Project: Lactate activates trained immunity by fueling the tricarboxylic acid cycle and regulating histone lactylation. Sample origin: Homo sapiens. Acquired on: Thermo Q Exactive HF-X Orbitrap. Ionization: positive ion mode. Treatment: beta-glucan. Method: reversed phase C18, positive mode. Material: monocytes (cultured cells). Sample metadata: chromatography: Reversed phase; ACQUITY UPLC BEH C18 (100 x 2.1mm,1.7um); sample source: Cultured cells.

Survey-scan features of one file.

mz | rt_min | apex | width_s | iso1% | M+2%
874.5557 | 10.29 | 1.4e5 | 6 | 48 | -
853.6742 | 10.29 | 1.3e5 | 8 | - | -
918.5821 | 10.29 | 1.3e5 | 8 | 50 | -
934.5774 | 10.29 | 1.2e5 | 12 | 50 | -
900.5492 | 10.29 | 1.2e5 | 4 | - | -
800.4834 | 10.29 | 9.7e4 | 9 | - | -
785.5518 | 10.29 | 8.5e4 | 26 | - | -
673.5720 | 10.29 | 7.0e4 | 8 | - | -
683.4991 | 10.29 | 6.8e4 | 7 | - | -
770.5099 | 10.32 | 1.7e5 | 7 | 52 | -
732.4949 | 10.32 | 1.5e5 | 10 | - | -
760.5100 | 10.32 | 5.1e4 | 7 | - | -
822.6343 | 10.37 | 1.7e5 | 24 | - | -
830.6040 | 10.37 | 1.7e5 | 8 | 64 | -
881.5089 | 10.37 | 1.3e5 | 29 | - | -
852.5702 | 10.37 | 1.3e5 | 24 | 67 | -
874.5334 | 10.37 | 1.2e5 | 7 | - | -
690.6012 | 10.37 | 1.2e5 | 12 | - | -
683.5207 | 10.37 | 6.6e4 | 9 | - | -
806.6403 | 10.37 | 4.8e4 | 13 | - | -
655.5650 | 10.40 | 1.4e5 | 8 | 42 | -
678.5643 | 10.40 | 1.3e5 | 8 | 37 | -
677.5461 | 10.40 | 1.3e5 | 10 | - | -
752.4840 | 10.40 | 1.0e5 | 9 | - | -
1030.7828 | 10.40 | 7.9e4 | 18 | - | -
738.5055 | 10.40 | 6.8e4 | 17 | 50 | -
647.4846 | 10.40 | 4.6e4 | 8 | - | -
704.5807 | 10.45 | 1.8e5 | 8 | 41 | -
765.5246 | 10.45 | 1.8e5 | 30 | - | -
730.5738 | 10.45 | 1.5e5 | 8 | 46 | -
816.5151 | 10.45 | 1.5e5 | 8 | 52 | -
673.4998 | 10.45 | 8.9e4 | 7 | - | -
790.4992 | 10.45 | 8.2e4 | 8 | - | -
709.5362 | 10.45 | 7.5e4 | 8 | - | -
868.5052 | 10.45 | 6.3e4 | 8 | - | -
761.6522 | 10.45 | 5.2e4 | 8 | - | -
860.6735 | 10.45 | 5.2e4 | 12 | - | -
752.5540 | 10.45 | 4.5e4 | 8 | - | -
663.5312 | 10.45 | 3.1e4 | 7 | - | -
852.6451 | 10.48 | 1.8e5 | 10 | 57 | -
